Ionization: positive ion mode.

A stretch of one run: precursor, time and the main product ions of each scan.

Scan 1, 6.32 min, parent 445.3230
91.0584 = 70
93.0745 = 78
95.0900 = 34
105.0744 = 100
107.0889 = 41
117.0737 = 34
119.0888 = 64
128.0670 = 27
131.0904 = 62
133.1070 = 52
143.0890 = 61
145.1061 = 91
155.0894 = 44
157.1077 = 70
159.1216 = 44
169.1074 = 43
181.1056 = 32
183.1236 = 48
195.1230 = 39
197.1388 = 47
209.1415 = 32
237.1749 = 42

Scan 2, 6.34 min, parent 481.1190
169.9817 = 4
208.9866 = 2
250.9518 = 4
251.9529 = 3
252.9714 = 5
291.9767 = 8
292.9834 = 20
293.9916 = 12
295.9866 = 3
305.9930 = 33
306.9923 = 3
307.9876 = 3
320.0079 = 9
334.0219 = 9
348.0772 = 3
376.0719 = 100
377.0721 = 19
378.0679 = 11
389.0964 = 3

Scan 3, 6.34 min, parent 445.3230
79.0575 = 30
91.0583 = 54
93.0740 = 51
95.0900 = 34
105.0750 = 100
119.0896 = 62
128.0654 = 31
131.0902 = 76
133.1071 = 44
143.0902 = 55
145.1059 = 75
157.1075 = 29
159.1208 = 35
169.1067 = 43
171.1217 = 34
173.1341 = 33
181.1081 = 37
183.1241 = 44
185.1390 = 33
195.1207 = 35
197.1398 = 33
209.1410 = 27

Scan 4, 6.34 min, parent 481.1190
169.9804 = 6
209.1117 = 5
217.9899 = 2
220.9881 = 2
222.9483 = 2
250.9461 = 5
251.9528 = 5
252.9625 = 8
253.9607 = 3
291.9788 = 11
292.9835 = 22
293.9869 = 15
294.9763 = 2
305.9930 = 30
306.9970 = 6
307.9875 = 3
320.0061 = 16
334.0253 = 6
376.0715 = 100
377.0742 = 16
378.0697 = 13
394.0848 = 3

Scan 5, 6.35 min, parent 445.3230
91.0585 = 87
93.0739 = 52
95.0893 = 51
105.0750 = 95
107.0901 = 41
117.0754 = 39
119.0891 = 73
129.0742 = 40
131.0908 = 71
133.1078 = 46
141.0752 = 41
143.0911 = 72
145.1066 = 100
155.0907 = 34
157.1064 = 38
169.1071 = 35
171.1233 = 38
183.1238 = 71
185.1388 = 62
195.1249 = 40
209.1416 = 45
221.1403 = 38

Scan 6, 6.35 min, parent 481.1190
139.9677 = 2
250.9515 = 2
251.9577 = 4
252.9583 = 4
291.9761 = 9
292.9859 = 23
293.9883 = 13
297.0706 = 2
305.9914 = 32
306.9973 = 3
307.9853 = 4
320.0049 = 13
334.0246 = 6
335.0266 = 3
348.0764 = 3
376.0718 = 100
377.0736 = 18
378.0667 = 9
389.0984 = 2

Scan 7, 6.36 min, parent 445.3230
91.0585 = 46
93.0743 = 66
105.0749 = 98
107.0894 = 44
117.0741 = 29
119.0901 = 59
131.0924 = 78
133.1050 = 38
143.0912 = 48
145.1069 = 100
157.1047 = 48
159.1224 = 39
169.1035 = 51
171.1244 = 33
181.1062 = 45
183.1236 = 46
185.1388 = 35
195.1218 = 53
197.1387 = 39
209.1385 = 35
211.1546 = 31
223.1560 = 31

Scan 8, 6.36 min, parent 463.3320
91.0593 = 58
93.0752 = 97
95.0896 = 52
105.0745 = 98
107.0915 = 40
119.0903 = 63
131.0922 = 50
133.1060 = 73
142.0822 = 41
143.0902 = 52
145.1068 = 88
155.0929 = 37
157.1071 = 76
159.1251 = 53
169.1083 = 55
171.1237 = 53
173.1349 = 37
183.1223 = 100
185.1394 = 62
197.1385 = 65
209.1405 = 51
237.1703 = 36

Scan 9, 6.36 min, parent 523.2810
73.0876 = 9
84.0486 = 30
85.0491 = 8
86.1002 = 25
86.1070 = 10
102.0596 = 10
109.0731 = 12
115.0904 = 16
132.1036 = 11
148.0443 = 22
149.1012 = 13
178.0697 = 13
195.0348 = 11
217.1286 = 8
220.7873 = 11
235.1127 = 9
292.9819 = 17
293.9921 = 11
296.2357 = 9
299.1430 = 9
376.0616 = 21
523.2856 = 100

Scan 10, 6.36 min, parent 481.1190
209.1181 = 3
222.9529 = 2
223.9566 = 2
250.9455 = 4
251.9552 = 6
252.9665 = 7
291.9767 = 11
292.9832 = 23
293.9890 = 11
294.9869 = 5
295.9876 = 3
305.9912 = 30
306.9962 = 6
307.9816 = 5
320.0118 = 8
334.0256 = 9
348.0705 = 4
376.0728 = 100
377.0740 = 18
378.0683 = 17
379.0740 = 2
389.0970 = 2

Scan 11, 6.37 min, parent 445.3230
91.0594 = 82
93.0755 = 67
105.0749 = 96
107.0895 = 51
117.0736 = 46
119.0902 = 83
129.0761 = 37
131.0894 = 33
133.1062 = 45
143.0901 = 76
145.1078 = 100
155.0916 = 47
157.1060 = 49
159.1221 = 70
169.1072 = 64
171.1231 = 49
181.1060 = 37
183.1243 = 41
185.1380 = 43
195.1252 = 52
197.1361 = 56
209.1356 = 37

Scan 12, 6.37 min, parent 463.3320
91.0597 = 52
93.0753 = 48
95.0896 = 35
105.0741 = 86
107.0886 = 59
117.0750 = 47
119.0908 = 59
131.0900 = 40
133.1021 = 39
143.0909 = 38
145.1062 = 100
155.0910 = 35
157.1065 = 57
159.1226 = 36
169.1072 = 45
171.1236 = 62
183.1243 = 76
185.1384 = 74
195.1228 = 39
197.1357 = 82
209.1399 = 32
211.1556 = 35

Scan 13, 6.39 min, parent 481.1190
141.9798 = 3
209.1168 = 6
220.9853 = 5
222.9532 = 4
250.9473 = 4
252.9659 = 9
263.9812 = 5
279.9789 = 3
291.9758 = 12
292.9853 = 27
293.9871 = 18
294.9883 = 3
305.9948 = 32
307.0001 = 7
307.9911 = 5
320.0086 = 5
334.0255 = 6
359.0421 = 3
376.0702 = 100
377.0739 = 14
378.0739 = 11
389.1117 = 4

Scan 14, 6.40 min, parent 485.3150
145.1036 = 38
153.0210 = 31
154.1246 = 62
160.0879 = 31
162.0132 = 29
171.0921 = 31
196.1531 = 100
204.1540 = 31
290.1104 = 62
294.2371 = 33
296.9962 = 41
305.8668 = 31
311.9254 = 30
337.2818 = 30
349.1518 = 29
372.1683 = 48
379.0627 = 34
394.2210 = 30
413.3210 = 43
416.8453 = 93
442.0771 = 39
485.3113 = 54

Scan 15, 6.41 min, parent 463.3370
91.0574 = 47
93.0740 = 70
95.0890 = 34
105.0747 = 100
107.0903 = 43
117.0748 = 50
119.0916 = 32
131.0902 = 37
133.1051 = 53
143.0887 = 31
145.1071 = 83
155.0942 = 31
157.1026 = 48
169.1065 = 34
171.1230 = 56
181.1070 = 33
183.1248 = 60
185.1401 = 38
197.1392 = 39
199.1535 = 31
209.1410 = 32
211.1581 = 36

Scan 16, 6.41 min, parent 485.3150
81.0709 = 31
91.0559 = 32
107.0879 = 31
122.0350 = 32
133.1112 = 42
134.1060 = 32
148.1229 = 37
207.1232 = 32
241.1804 = 49
253.9443 = 95
260.1624 = 35
267.0159 = 35
286.8258 = 42
287.9289 = 38
360.8980 = 50
361.2245 = 36
367.8430 = 94
380.0714 = 56
390.7819 = 42
416.8416 = 35
441.3163 = 100
446.3105 = 46

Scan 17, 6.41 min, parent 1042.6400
197.1393 = 24
201.1300 = 22
233.1391 = 52
259.0850 = 21
261.1342 = 100
277.0927 = 46
287.3468 = 20
324.2271 = 49
338.2408 = 28
342.2370 = 40
343.2229 = 21
360.2029 = 50
361.2072 = 22
411.2395 = 37
453.2560 = 34
471.2702 = 53
472.2730 = 24
475.2344 = 61
489.2744 = 54
524.3290 = 27
602.3670 = 27
719.4168 = 24

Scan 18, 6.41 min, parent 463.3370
91.0584 = 46
93.0730 = 91
95.0895 = 62
105.0742 = 100
107.0899 = 63
119.0880 = 64
131.0910 = 44
133.1056 = 42
143.0899 = 33
145.1053 = 98
147.1207 = 35
155.0926 = 32
157.1036 = 42
159.1232 = 34
169.1089 = 39
171.1241 = 41
183.1227 = 36
185.1401 = 60
197.1424 = 34
211.1554 = 39
221.1397 = 31
249.1630 = 31

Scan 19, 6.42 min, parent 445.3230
91.0584 = 48
93.0734 = 53
95.0900 = 23
105.0749 = 84
107.0903 = 37
117.0757 = 35
119.0893 = 33
131.0892 = 49
133.1060 = 28
143.0915 = 51
145.1066 = 100
147.1220 = 26
155.0911 = 31
159.1210 = 35
169.1060 = 31
171.1250 = 26
181.1085 = 26
183.1221 = 28
185.1385 = 35
195.1242 = 38
197.1424 = 38
209.1401 = 31

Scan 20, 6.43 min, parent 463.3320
91.0582 = 46
93.0737 = 86
95.0900 = 52
105.0749 = 79
107.0897 = 68
117.0762 = 70
119.0899 = 97
129.0732 = 71
131.0905 = 42
133.1085 = 61
143.0905 = 83
145.1065 = 100
147.1217 = 42
159.1230 = 54
169.1082 = 48
171.1219 = 97
173.1346 = 69
183.1237 = 92
185.1391 = 56
195.1257 = 51
197.1378 = 74
199.1504 = 78

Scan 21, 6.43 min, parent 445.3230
91.0598 = 50
93.0746 = 39
95.0906 = 39
105.0747 = 71
107.0889 = 42
117.0736 = 32
119.0904 = 66
129.0750 = 29
131.0906 = 40
133.1061 = 51
143.0911 = 37
145.1062 = 100
155.0902 = 32
157.1083 = 42
159.1216 = 25
169.1043 = 29
171.1230 = 47
183.1231 = 22
185.1364 = 35
195.1217 = 40
209.1405 = 23
221.1406 = 22

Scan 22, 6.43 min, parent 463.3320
91.0577 = 59
93.0736 = 53
95.0892 = 47
105.0747 = 82
107.0904 = 43
117.0754 = 44
119.0893 = 83
121.1073 = 41
129.0733 = 42
131.0908 = 49
133.1074 = 39
143.0919 = 67
145.1068 = 100
155.0895 = 55
159.1218 = 43
169.1086 = 59
171.1235 = 80
183.1199 = 97
185.1403 = 80
195.1238 = 43
197.1393 = 65
225.1740 = 40

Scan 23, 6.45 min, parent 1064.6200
677.4003 = 3
756.4305 = 2
1000.6191 = 100
1001.6231 = 41
1002.6227 = 8
1064.6190 = 11

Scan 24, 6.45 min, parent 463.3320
91.0592 = 51
93.0750 = 40
95.0895 = 44
105.0743 = 70
107.0903 = 37
119.0899 = 72
131.0905 = 54
133.1059 = 45
143.0915 = 63
145.1067 = 99
147.1227 = 37
155.0901 = 41
157.1069 = 31
159.1215 = 35
171.1242 = 44
183.1239 = 100
185.1389 = 65
187.1563 = 33
195.1223 = 52
197.1400 = 63
209.1355 = 37
211.1564 = 36

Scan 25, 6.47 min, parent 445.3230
91.0584 = 72
93.0738 = 56
95.0921 = 36
105.0746 = 100
107.0913 = 34
117.0751 = 50
119.0904 = 72
129.0759 = 34
131.0903 = 61
133.1059 = 50
143.0890 = 52
145.1061 = 93
155.0916 = 50
157.1084 = 53
159.1216 = 38
169.1041 = 39
181.1073 = 28
183.1230 = 59
195.1260 = 46
197.1392 = 36
209.1438 = 45
221.1387 = 36

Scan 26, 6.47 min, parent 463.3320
91.0591 = 41
93.0743 = 53
95.0886 = 60
105.0744 = 51
107.0897 = 38
119.0904 = 39
121.0683 = 34
121.1028 = 23
131.0913 = 37
133.1083 = 40
143.0913 = 36
145.1070 = 100
157.1062 = 39
159.1232 = 23
169.1051 = 30
171.1228 = 56
173.1395 = 22
183.1245 = 51
185.1395 = 47
195.1251 = 23
197.1382 = 33
211.1521 = 27

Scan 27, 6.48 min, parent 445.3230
91.0583 = 46
93.0750 = 39
95.0903 = 44
105.0737 = 100
107.0906 = 24
117.0759 = 31
119.0903 = 46
131.0905 = 63
133.1075 = 46
143.0920 = 36
145.1076 = 71
155.0930 = 35
157.1074 = 30
159.1220 = 31
169.1066 = 35
171.1235 = 38
183.1234 = 40
185.1379 = 28
197.1412 = 36
207.1222 = 31
233.1399 = 24
235.1554 = 23

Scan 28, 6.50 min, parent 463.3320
91.0601 = 40
93.0750 = 52
95.0900 = 59
105.0757 = 100
107.0910 = 37
119.0903 = 72
131.0938 = 68
133.1088 = 57
143.0909 = 75
145.1058 = 94
147.1216 = 48
155.0906 = 30
157.1088 = 69
159.1217 = 45
170.1144 = 30
171.1255 = 58
183.1225 = 53
185.1378 = 57
197.1368 = 56
209.1399 = 27
223.1526 = 38
238.1773 = 26

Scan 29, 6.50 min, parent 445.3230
91.0571 = 55
93.0754 = 54
95.0902 = 29
105.0750 = 84
107.0910 = 36
119.0891 = 68
129.0753 = 27
131.0912 = 63
133.1068 = 45
143.0908 = 46
145.1070 = 100
147.1218 = 25
155.0911 = 35
157.1054 = 41
159.1251 = 38
169.1069 = 28
171.1228 = 44
183.1231 = 43
185.1371 = 45
193.1114 = 26
197.1384 = 36
209.1427 = 26

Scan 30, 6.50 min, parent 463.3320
79.0584 = 55
91.0594 = 59
93.0742 = 90
95.0907 = 73
105.0755 = 100
107.0908 = 29
119.0900 = 89
131.0898 = 66
133.1081 = 58
143.0933 = 52
145.1073 = 87
147.1225 = 38
155.0910 = 39
157.1062 = 35
159.1228 = 53
169.1061 = 44
171.1243 = 55
183.1224 = 54
185.1390 = 79
197.1410 = 68
198.1455 = 29
347.8334 = 40

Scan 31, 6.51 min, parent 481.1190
169.9782 = 3
220.9925 = 3
222.9534 = 2
250.9492 = 4
251.9577 = 4
252.9616 = 6
291.9763 = 9
292.9836 = 31
293.9878 = 16
294.9842 = 5
305.9927 = 18
306.9939 = 4
320.0073 = 4
334.0227 = 6
376.0714 = 100
377.0740 = 15
378.0699 = 13
394.0849 = 2

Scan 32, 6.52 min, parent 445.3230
91.0581 = 37
93.0747 = 62
95.0888 = 42
105.0748 = 100
107.0904 = 25
117.0757 = 32
119.0900 = 30
131.0897 = 63
133.1069 = 43
143.0913 = 45
145.1071 = 70
147.1220 = 30
155.0901 = 33
157.1077 = 46
159.1236 = 31
169.1044 = 31
171.1229 = 48
181.1081 = 29
183.1211 = 34
185.1372 = 25
195.1275 = 41
209.1418 = 29

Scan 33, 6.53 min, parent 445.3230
79.0580 = 32
91.0592 = 84
93.0749 = 59
95.0903 = 30
105.0746 = 54
107.0913 = 30
117.0753 = 26
119.0890 = 39
131.0903 = 67
133.1063 = 28
143.0902 = 80
145.1068 = 100
147.1213 = 26
155.0888 = 39
157.1081 = 44
159.1236 = 41
171.1209 = 25
181.1107 = 25
183.1235 = 30
195.1222 = 34
199.1576 = 27
211.1560 = 23

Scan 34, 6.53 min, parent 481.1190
220.9907 = 3
250.9495 = 3
251.9545 = 4
252.9635 = 8
291.9751 = 9
292.9827 = 34
293.9883 = 14
294.9828 = 4
297.0650 = 2
305.9911 = 25
306.9952 = 4
307.9894 = 2
320.0079 = 6
334.0225 = 6
376.0708 = 100
377.0731 = 21
378.0676 = 12
379.0713 = 2
394.0817 = 4

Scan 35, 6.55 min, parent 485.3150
127.0630 = 31
144.9095 = 17
220.1438 = 23
253.9501 = 23
255.9486 = 28
292.9774 = 17
293.9957 = 15
294.9760 = 29
295.9755 = 18
296.9796 = 36
297.9952 = 16
307.9954 = 18
309.9853 = 32
322.0116 = 15
376.0738 = 29
378.0650 = 39
379.0747 = 100
380.0509 = 25
380.0715 = 46
381.0691 = 17
421.0770 = 16
452.1644 = 30

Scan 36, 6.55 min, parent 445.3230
91.0578 = 38
93.0751 = 74
95.0909 = 41
105.0743 = 84
107.0891 = 28
117.0741 = 67
119.0902 = 65
129.0741 = 29
131.0906 = 74
133.1066 = 51
143.0913 = 55
145.1060 = 100
155.0918 = 35
157.1087 = 39
159.1233 = 45
169.1048 = 39
171.1255 = 42
183.1234 = 70
185.1403 = 47
195.1255 = 32
197.1435 = 27
209.1390 = 25

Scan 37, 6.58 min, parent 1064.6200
914.5754 = 4
1000.6212 = 100
1001.6246 = 46
1002.6234 = 9
1064.6199 = 13

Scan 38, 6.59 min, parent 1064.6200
756.4354 = 2
914.5797 = 2
930.5276 = 2
1000.6216 = 100
1001.6251 = 47
1002.6293 = 7
1064.6205 = 11

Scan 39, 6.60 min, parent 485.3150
140.0688 = 11
222.9837 = 27
226.9533 = 17
245.0430 = 14
253.9479 = 24
254.9642 = 15
255.9624 = 17
293.9665 = 17
293.9911 = 11
294.9823 = 19
295.9801 = 28
296.9811 = 18
297.9698 = 12
298.9677 = 12
308.9843 = 20
316.0430 = 11
323.9964 = 12
337.0271 = 16
338.0183 = 14
378.0674 = 23
379.0736 = 75
380.0630 = 100

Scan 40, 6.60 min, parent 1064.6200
677.4025 = 2
887.5329 = 2
914.5768 = 3
1000.6194 = 100
1001.6228 = 50
1002.6306 = 8
1064.6207 = 14

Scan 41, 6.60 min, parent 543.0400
84.0481 = 35
86.1024 = 16
116.0639 = 20
157.1073 = 11
181.1016 = 18
241.0358 = 14
242.0475 = 10
255.1907 = 10
378.0677 = 13
397.1796 = 14
412.0162 = 100
413.0097 = 12
414.0108 = 11
415.1228 = 18
445.3337 = 13
456.0049 = 18
457.0116 = 13
458.0077 = 20
481.0436 = 24
498.0541 = 11
527.3036 = 13
540.3212 = 12

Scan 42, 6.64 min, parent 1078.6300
677.4016 = 4
770.4449 = 3
901.5494 = 3
944.5561 = 3
1014.6357 = 100
1015.6378 = 48
1016.6363 = 10
1078.6375 = 12

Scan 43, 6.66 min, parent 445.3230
91.0602 = 77
93.0731 = 79
95.0911 = 50
105.0747 = 87
107.0890 = 46
117.0768 = 38
119.0903 = 46
121.1035 = 27
131.0904 = 39
133.1051 = 54
143.0914 = 48
145.1066 = 100
155.0905 = 32
157.1087 = 52
159.1212 = 47
169.1085 = 53
181.1070 = 32
183.1235 = 73
185.1378 = 32
195.1239 = 40
197.1399 = 36
209.1420 = 48

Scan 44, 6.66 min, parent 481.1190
169.9786 = 4
220.9914 = 3
250.9495 = 3
251.9548 = 5
252.9622 = 7
291.9771 = 8
292.9832 = 33
293.9865 = 14
294.9799 = 4
305.9918 = 20
306.9977 = 4
307.9892 = 2
320.0082 = 4
334.0249 = 5
376.0720 = 100
377.0753 = 16
378.0686 = 9
379.0735 = 2
394.0839 = 3
417.0949 = 2

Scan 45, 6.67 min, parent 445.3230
91.0591 = 79
93.0736 = 71
105.0747 = 100
107.0908 = 52
117.0734 = 35
119.0909 = 84
129.0763 = 36
131.0905 = 90
133.1049 = 45
143.0899 = 45
145.1078 = 100
147.1220 = 30
155.0917 = 33
159.1243 = 51
169.1077 = 43
171.1262 = 39
181.1077 = 42
183.1237 = 49
185.1401 = 34
195.1221 = 40
197.1383 = 50
209.1397 = 39

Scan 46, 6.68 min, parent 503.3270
105.0736 = 9
109.0359 = 5
133.1089 = 13
177.9970 = 5
213.2187 = 6
249.9324 = 6
323.1645 = 5
402.0936 = 9
415.0763 = 7
416.0596 = 23
416.2656 = 8
417.0671 = 18
418.0498 = 6
418.0764 = 7
441.3281 = 8
443.1353 = 6
459.1049 = 6
459.1465 = 9
459.3300 = 7
485.1733 = 5
485.3107 = 10
503.3222 = 100

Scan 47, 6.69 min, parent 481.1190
169.9780 = 4
206.9984 = 3
250.9477 = 3
252.9616 = 7
291.9752 = 9
292.9832 = 34
293.9895 = 12
294.9847 = 4
297.0624 = 2
305.9923 = 18
306.9916 = 4
320.0084 = 5
334.0225 = 7
376.0710 = 100
377.0749 = 19
378.0693 = 11
394.0858 = 2

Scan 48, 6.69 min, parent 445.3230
81.0735 = 33
91.0596 = 81
93.0752 = 71
95.0894 = 63
105.0756 = 100
107.0918 = 51
119.0905 = 77
129.0764 = 41
131.0905 = 49
133.1061 = 74
143.0911 = 70
145.1083 = 87
155.0914 = 38
157.1079 = 47
159.1221 = 41
167.0918 = 33
169.1083 = 46
183.1238 = 59
193.1069 = 35
195.1243 = 53
197.1398 = 41
209.1383 = 51

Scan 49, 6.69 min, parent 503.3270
132.0824 = 6
157.1028 = 5
169.9877 = 8
171.0997 = 5
184.1259 = 12
185.1402 = 11
199.2169 = 7
268.8144 = 26
276.1872 = 6
286.0026 = 7
322.2664 = 6
365.1083 = 19
365.2159 = 6
390.0732 = 6
407.7788 = 8
412.1594 = 6
416.0663 = 21
416.0833 = 12
418.0613 = 5
427.7884 = 5
441.0933 = 20
503.3270 = 100

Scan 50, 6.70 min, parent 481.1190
220.9921 = 3
250.9470 = 3
251.9559 = 3
252.9661 = 8
291.9631 = 2
291.9796 = 7
292.9850 = 30
293.9879 = 15
305.9903 = 20
306.9956 = 3
320.0067 = 8
334.0194 = 6
334.0373 = 2
348.0754 = 3
376.0724 = 100
377.0741 = 16
378.0687 = 12
389.1025 = 3
394.0852 = 2

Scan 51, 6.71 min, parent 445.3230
79.0574 = 32
91.0587 = 81
93.0740 = 67
95.0912 = 56
105.0735 = 76
107.0892 = 50
117.0753 = 44
119.0920 = 76
129.0756 = 42
131.0900 = 77
133.1051 = 64
143.0921 = 71
145.1070 = 100
155.0918 = 37
157.1072 = 58
159.1228 = 43
169.1086 = 38
171.1235 = 36
183.1248 = 39
185.1365 = 34
195.1223 = 53
209.1407 = 38

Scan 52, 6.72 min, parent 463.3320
91.0601 = 63
93.0743 = 96
95.0891 = 52
105.0750 = 96
107.0910 = 62
117.0747 = 38
119.0906 = 73
121.1043 = 38
129.0707 = 42
131.0916 = 94
133.1084 = 80
143.0921 = 62
145.1075 = 100
147.1220 = 48
157.1091 = 59
159.1211 = 45
169.1099 = 42
171.1228 = 85
183.1248 = 69
185.1411 = 40
195.1249 = 41
197.1390 = 71

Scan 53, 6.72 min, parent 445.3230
91.0598 = 67
93.0749 = 38
95.0888 = 58
105.0746 = 72
107.0904 = 46
117.0751 = 37
119.0895 = 63
131.0914 = 66
133.1057 = 41
143.0899 = 48
145.1068 = 100
155.0928 = 47
157.1054 = 37
159.1230 = 67
169.1057 = 41
171.1211 = 36
183.1239 = 54
185.1375 = 36
195.1247 = 43
197.1380 = 41
209.1382 = 42
235.1570 = 31

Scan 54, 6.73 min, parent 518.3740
86.1005 = 8
114.0378 = 2
130.0535 = 5
137.0755 = 35
138.0647 = 2
138.0791 = 6
144.0166 = 3
170.1248 = 2
184.1000 = 3
199.1875 = 3
201.1271 = 4
219.0480 = 8
219.1264 = 2
220.0561 = 2
229.1165 = 4
248.1109 = 2
283.2176 = 2
425.8061 = 2
439.3367 = 2
500.3598 = 3
501.3666 = 3
518.3713 = 100

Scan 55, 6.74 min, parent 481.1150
169.9757 = 3
206.9988 = 3
209.1168 = 3
220.9929 = 3
250.9506 = 6
251.9549 = 8
252.9661 = 5
254.9564 = 2
291.9760 = 6
292.9825 = 31
293.9840 = 12
294.9868 = 5
297.0679 = 5
305.9912 = 26
307.9953 = 4
320.0052 = 6
334.0202 = 3
348.0761 = 4
376.0725 = 100
377.0754 = 16
378.0672 = 10
394.0826 = 3

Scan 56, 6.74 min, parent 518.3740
84.0474 = 7
86.1009 = 8
91.0528 = 2
102.0614 = 2
114.0425 = 5
130.0552 = 5
132.1055 = 3
137.0730 = 36
138.0770 = 3
144.0155 = 4
169.1377 = 7
181.0822 = 2
185.1702 = 2
201.1328 = 5
219.0511 = 2
227.1833 = 3
229.1127 = 7
248.1079 = 5
261.1391 = 2
328.1942 = 2
342.2398 = 3
518.3696 = 100

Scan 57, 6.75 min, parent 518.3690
70.0269 = 5
84.0453 = 2
86.1014 = 13
89.0062 = 2
93.0749 = 2
95.0906 = 2
114.0397 = 4
137.0740 = 42
138.0790 = 2
144.0189 = 3
149.0986 = 2
154.1712 = 2
157.0944 = 4
177.0366 = 2
180.1074 = 2
187.0790 = 2
199.1842 = 6
209.1386 = 2
219.0481 = 5
248.1120 = 3
249.0910 = 3
518.3719 = 100

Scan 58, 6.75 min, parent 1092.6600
463.2681 = 2
677.4030 = 3
742.5255 = 2
814.5119 = 4
815.5082 = 3
929.6034 = 2
930.6021 = 2
1028.6519 = 100
1029.6541 = 48
1030.6482 = 9
1059.6576 = 3
1092.6521 = 15

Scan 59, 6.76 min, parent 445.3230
91.0584 = 85
93.0741 = 60
95.0898 = 36
105.0736 = 100
107.0913 = 42
119.0922 = 73
131.0913 = 56
133.1063 = 49
143.0898 = 92
145.1071 = 64
147.1224 = 37
155.0922 = 45
157.1080 = 42
169.1062 = 44
171.1220 = 46
181.1061 = 30
183.1232 = 64
185.1396 = 41
195.1277 = 52
197.1397 = 53
207.1243 = 50
209.1418 = 32

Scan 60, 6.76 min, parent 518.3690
84.0503 = 4
86.0954 = 3
86.1017 = 11
109.1061 = 3
115.0341 = 5
119.0854 = 4
130.0565 = 5
131.0553 = 2
137.0728 = 36
139.0739 = 3
169.0687 = 3
174.1449 = 4
177.0450 = 4
197.1374 = 5
199.1867 = 3
201.1310 = 5
219.0529 = 3
223.1784 = 3
227.1848 = 3
328.1855 = 3
404.2884 = 3
518.3707 = 100
